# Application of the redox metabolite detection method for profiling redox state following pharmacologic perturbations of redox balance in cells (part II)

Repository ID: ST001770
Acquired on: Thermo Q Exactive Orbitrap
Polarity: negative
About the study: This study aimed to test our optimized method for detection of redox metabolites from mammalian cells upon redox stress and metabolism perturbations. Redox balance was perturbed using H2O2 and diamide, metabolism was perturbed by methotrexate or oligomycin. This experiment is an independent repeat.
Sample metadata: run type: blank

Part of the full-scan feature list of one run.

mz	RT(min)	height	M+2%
234.158	19.16	3.1e4	-
392.881	19.16	2.6e4	-
96.977	19.16	2.6e4	-
330.881	19.16	2.2e4	-
436.845	19.16	2.1e4	-
292.192	19.16	2.1e4	-
101.981	19.16	2.1e4	-
333.899	19.16	2.1e4	-
286.903	19.16	2.0e4	-
306.887	19.16	1.8e4	-
211.145	19.16	1.8e4	-
420.863	19.16	1.7e4	-
220.919	19.16	1.6e4	-
518.850	19.16	1.6e4	-
343.892	19.16	1.4e4	-
448.850	19.18	2.0e4	-
454.842	19.18	1.7e4	-
342.898	19.20	2.7e4	-
347.885	19.20	2.7e4	-
612.799	19.20	2.5e4	-
130.051	19.20	2.3e4	-
418.867	19.20	2.2e4	-
350.870	19.20	2.2e4	-
564.791	19.20	2.2e4	-
267.233	19.20	1.3e4	-
472.867	19.22	1.7e4	-
235.134	19.24	2.3e4	-
236.125	19.24	1.7e4	-
72.993	19.24	1.6e4	-
368.873	19.24	1.5e4	-
500.816	19.27	2.5e4	-
288.887	19.27	2.2e4	-
236.174	19.27	1.7e4	-
358.876	19.27	1.5e4	-
382.866	19.29	3.2e4	-
406.870	19.31	3.0e4	-
472.840	19.31	2.6e4	-
408.857	19.31	2.1e4	-
116.035	19.31	2.1e4	-
490.875	19.31	1.8e4	-
231.006	19.31	1.7e4	-
240.937	19.31	1.6e4	-
422.846	19.31	1.6e4	-
358.863	19.31	1.4e4	-
308.901	19.31	1.4e4	-
105.056	19.35	2.2e4	-
384.912	19.35	2.1e4	-
135.945	19.35	2.0e4	-
253.217	19.35	1.9e4	-
163.077	19.35	1.9e4	-
206.047	19.35	1.7e4	-
369.863	19.35	1.5e4	-
91.040	19.38	3.2e4	-
176.936	19.38	2.9e4	-
131.071	19.38	2.5e4	-
182.964	19.38	2.3e4	-
112.999	19.38	2.0e4	-
166.041	19.38	1.9e4	-
227.129	19.38	1.8e4	-
338.883	19.38	1.7e4	-
313.079	19.38	1.5e4	-
197.097	19.38	1.5e4	-
134.973	19.42	1.8e4	-
228.940	19.42	1.6e4	-
450.884	19.42	1.5e4	-
280.873	19.42	1.4e4	-
127.040	19.46	2.8e4	-
136.041	19.46	2.2e4	-
173.082	19.49	2.8e4	-
258.948	19.49	2.8e4	-
298.941	19.49	2.5e4	-
109.041	19.49	2.0e4	-
252.944	19.49	1.9e4	-
187.061	19.49	1.8e4	-
156.067	19.49	1.5e4	-
402.878	19.49	1.4e4	-
92.025	19.49	1.3e4	-
192.920	19.53	1.9e4	-
247.170	19.53	1.7e4	-
492.871	19.53	1.5e4	-
378.875	19.53	1.4e4	-
280.905	19.53	1.4e4	-
580.260	19.53	1.4e4	-
298.047	19.57	2.2e4	-
342.873	19.57	2.1e4	-
167.058	19.57	1.6e4	-
227.072	19.57	1.5e4	-
462.994	19.57	1.4e4	-
279.233	19.60	2.9e4	-
232.962	19.60	2.6e4	-
167.108	19.60	2.3e4	-
282.252	19.60	2.2e4	-
206.047	19.60	2.0e4	-
207.103	19.60	1.6e4	-
338.883	19.60	1.5e4	-
256.915	19.60	1.4e4	-
174.966	19.64	2.1e4	-
429.034	19.64	2.0e4	-
182.964	19.64	1.9e4	-
198.950	19.64	1.8e4	-
358.920	19.64	1.6e4	-
240.937	19.64	1.5e4	-
149.061	19.71	1.9e4	-
229.145	19.71	1.5e4	-
109.041	19.75	2.0e4	-
312.172	19.75	1.9e4	-
163.077	19.75	1.9e4	-
133.066	19.75	1.9e4	-
88.040	19.75	1.8e4	-
388.867	19.75	1.8e4	-
280.874	19.75	1.7e4	-
251.148	19.75	1.4e4	-
378.875	19.75	1.4e4	-
394.897	19.75	1.4e4	-
438.829	19.75	1.3e4	-
117.056	19.78	2.2e4	-
191.129	19.78	2.2e4	-
137.004	19.78	1.7e4	-
167.072	19.78	1.6e4	-
187.134	19.78	1.6e4	-
72.993	19.78	1.5e4	-
231.176	19.78	1.4e4	-
310.878	19.78	1.3e4	-
378.862	19.78	1.3e4	-
356.868	19.82	2.7e4	-
378.850	19.82	2.0e4	-
114.952	19.82	1.8e4	-
181.087	19.82	1.8e4	-
326.188	19.82	1.5e4	-
434.844	19.82	1.5e4	-
340.922	19.82	1.4e4	-
96.977	19.86	2.7e4	-
258.891	19.86	1.9e4	-
284.268	19.86	1.9e4	-
173.970	19.86	1.9e4	-
116.035	19.86	1.8e4	-
396.873	19.86	1.4e4	-
376.885	19.86	1.3e4	-
280.905	19.86	1.3e4	-
207.139	19.89	2.3e4	-
134.973	19.89	1.5e4	-
330.878	19.89	1.5e4	-
358.876	19.89	1.4e4	-
462.995	19.89	1.4e4	-
228.940	19.91	2.7e4	-
350.870	19.93	2.2e4	-
138.942	19.93	2.1e4	-
119.050	19.93	2.0e4	-
198.950	19.93	1.8e4	-
279.233	19.93	1.7e4	-
167.108	19.93	1.7e4	-
298.047	19.93	1.7e4	-
214.952	19.93	1.7e4	-
113.036	19.93	1.4e4	-
252.944	19.97	2.8e4	-
216.928	19.97	1.8e4	-
292.948	19.97	1.7e4	-
96.009	19.97	1.6e4	-
111.020	19.97	1.6e4	-
250.931	19.97	1.3e4	-
223.134	20.00	2.6e4	-
118.005	20.00	2.4e4	-
242.221	20.00	2.0e4	-
258.891	20.00	1.7e4	-
396.848	20.00	1.6e4	-
358.888	20.00	1.4e4	-
490.875	20.00	1.4e4	-
414.858	20.02	1.4e4	-
141.056	20.04	2.1e4	-
324.888	20.04	2.0e4	-
167.058	20.04	1.9e4	-
420.863	20.04	1.6e4	-
213.067	20.04	1.5e4	-
137.004	20.08	2.0e4	-
172.983	20.08	1.8e4	-
191.020	20.08	1.7e4	-
354.879	20.08	1.5e4	-
131.071	20.11	2.2e4	-
125.061	20.11	2.1e4	-
182.964	20.11	2.0e4	-
187.134	20.11	1.6e4	-
93.019	20.15	2.0e4	-
135.945	20.15	1.9e4	-
408.858	20.15	1.6e4	-
136.041	20.15	1.6e4	-
170.082	20.15	1.5e4	-
354.915	20.15	1.5e4	-
134.973	20.19	1.7e4	-
342.874	20.19	1.6e4	-
240.143	20.19	1.3e4	-
96.977	20.22	2.5e4	-
92.025	20.22	2.3e4	-
114.020	20.22	2.0e4	-
163.040	20.22	2.0e4	-
167.108	20.22	1.5e4	-
336.882	20.26	3.0e4	-
151.077	20.26	2.2e4	-
279.233	20.26	2.2e4	-
310.889	20.26	1.8e4	-
255.919	20.26	1.7e4	-
